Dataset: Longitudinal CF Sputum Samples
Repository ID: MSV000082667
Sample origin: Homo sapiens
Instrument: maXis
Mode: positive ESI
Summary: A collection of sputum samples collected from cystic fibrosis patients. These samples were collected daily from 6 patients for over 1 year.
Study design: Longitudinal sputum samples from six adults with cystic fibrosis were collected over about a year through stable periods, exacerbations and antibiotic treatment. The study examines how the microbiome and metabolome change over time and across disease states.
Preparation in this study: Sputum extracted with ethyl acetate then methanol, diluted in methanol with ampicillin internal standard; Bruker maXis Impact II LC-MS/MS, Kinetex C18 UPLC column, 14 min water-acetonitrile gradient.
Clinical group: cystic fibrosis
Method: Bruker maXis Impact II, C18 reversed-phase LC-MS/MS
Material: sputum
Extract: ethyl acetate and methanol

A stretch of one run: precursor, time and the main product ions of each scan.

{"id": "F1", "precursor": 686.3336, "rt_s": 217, "mz_values": [202.0812, 215.1398, 229.1554, 230.1582, 285.1238, 327.1217, 345.1366, 386.1617, 440.2138, 458.2246, 498.3224, 679.8658, 679.9938, 680.3619, 680.6595, 683.3460, 684.3511, 686.3419], "intensity_values": [38, 53, 87, 41, 38, 47, 74, 45, 95, 53, 43, 49, 38, 57, 38, 52, 49, 100]}

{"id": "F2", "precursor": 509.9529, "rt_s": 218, "mz_values": [120.0812, 129.1021, 185.1626, 186.1231, 201.1242, 203.1046, 215.1390, 226.1192, 229.1146, 229.1544, 230.0777, 231.0964, 277.1146, 279.1701, 281.1111, 386.1753, 416.2817, 509.9495], "intensity_values": [82, 51, 42, 42, 60, 26, 41, 26, 26, 60, 37, 44, 38, 80, 25, 26, 22, 100]}

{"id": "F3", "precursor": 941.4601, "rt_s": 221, "mz_values": [201.1209, 211.1425, 293.1078, 374.2051, 411.2598, 503.2444, 504.2528, 531.2093, 532.2111, 560.2667, 574.3113, 685.3491, 703.3619, 741.3436, 742.3412, 743.3448, 760.3829, 941.4578], "intensity_values": [8, 10, 9, 10, 8, 15, 6, 15, 8, 12, 11, 7, 13, 100, 33, 11, 10, 43]}

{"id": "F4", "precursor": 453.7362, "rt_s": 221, "mz_values": [86.0978, 120.0818, 129.1015, 166.0889, 175.1184, 195.0377, 201.1238, 202.0809, 229.1502, 230.0781, 249.1230, 251.1147, 281.1169, 288.2027, 298.1382, 384.1922, 417.2420, 451.2362], "intensity_values": [25, 46, 19, 24, 22, 18, 38, 41, 24, 100, 43, 20, 19, 34, 29, 20, 65, 44]}

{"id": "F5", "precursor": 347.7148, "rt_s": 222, "mz_values": [110.0726, 111.0747, 120.0822, 132.1002, 136.0750, 178.1295, 187.1071, 198.0575, 201.1196, 223.1540, 224.1607, 251.1485, 252.1505, 268.1746, 302.1578, 333.1987, 343.1873, 344.1720], "intensity_values": [49, 11, 25, 15, 24, 10, 15, 8, 13, 100, 14, 70, 20, 10, 19, 10, 9, 13]}

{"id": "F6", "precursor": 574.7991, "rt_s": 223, "mz_values": [86.0985, 120.0815, 166.0866, 185.0944, 188.0681, 201.1242, 215.1383, 279.1672, 406.2343, 406.7344, 420.2389, 436.2277, 470.2893, 492.2580, 502.7730, 503.2731, 503.7820, 574.8029], "intensity_values": [34, 58, 76, 20, 16, 17, 18, 29, 66, 18, 24, 16, 18, 32, 100, 38, 29, 47]}

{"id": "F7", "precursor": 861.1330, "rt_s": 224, "mz_values": [350.2083, 445.2305, 469.1964, 675.3021, 676.3907, 746.3261, 749.5124, 752.3411, 808.8611, 812.8384, 844.6105, 854.4238, 857.6259, 857.9760, 858.4073, 858.4675, 859.4902, 861.1384], "intensity_values": [11, 19, 12, 12, 14, 11, 13, 17, 12, 11, 11, 15, 13, 14, 11, 13, 12, 100]}

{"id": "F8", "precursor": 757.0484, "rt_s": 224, "mz_values": [185.1635, 187.1056, 213.1593, 214.1624, 357.2081, 528.2831, 548.3459, 614.8529, 651.1915, 680.2749, 685.9929, 686.3514, 687.0079, 724.0185, 751.0467, 754.3880, 755.3862, 757.0511], "intensity_values": [84, 39, 97, 15, 13, 15, 12, 12, 12, 13, 16, 16, 22, 14, 48, 16, 21, 100]}

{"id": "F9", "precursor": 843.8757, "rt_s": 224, "mz_values": [229.1537, 263.1352, 452.2569, 463.2644, 576.2559, 644.8315, 702.3649, 725.4918, 743.3662, 765.8296, 769.4318, 813.1793, 826.4053, 830.7936, 840.9299, 841.4161, 841.9263, 843.8704], "intensity_values": [20, 30, 20, 19, 24, 18, 20, 18, 19, 18, 18, 18, 21, 26, 26, 26, 34, 100]}

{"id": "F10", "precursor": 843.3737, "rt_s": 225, "mz_values": [215.1408, 455.2459, 469.7594, 472.2980, 489.2292, 525.2543, 599.2712, 600.3278, 765.0579, 783.3874, 818.8701, 838.7124, 838.8860, 840.4113, 840.8972, 841.1091, 841.3404, 843.3758], "intensity_values": [8, 8, 9, 10, 8, 8, 9, 11, 9, 14, 10, 9, 9, 21, 31, 8, 12, 100]}

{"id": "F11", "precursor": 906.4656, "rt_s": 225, "mz_values": [84.0426, 86.0960, 325.1504, 326.1798, 341.1963, 416.1711, 471.2532, 472.2564, 585.3561, 677.3884, 843.9151, 861.3645, 876.0994, 886.1250, 892.6147, 898.1339, 898.4006, 906.4664], "intensity_values": [3, 3, 5, 3, 3, 3, 19, 4, 3, 7, 3, 6, 3, 3, 3, 5, 5, 100]}

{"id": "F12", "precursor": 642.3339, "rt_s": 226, "mz_values": [116.0725, 131.0807, 159.0964, 198.1354, 200.1392, 201.1283, 205.0976, 308.1277, 312.1957, 319.1703, 325.1653, 393.2177, 415.2244, 456.2502, 457.2697, 597.3132, 610.3275, 642.3322], "intensity_values": [10, 13, 11, 11, 10, 9, 12, 10, 11, 12, 16, 11, 18, 12, 15, 10, 10, 100]}
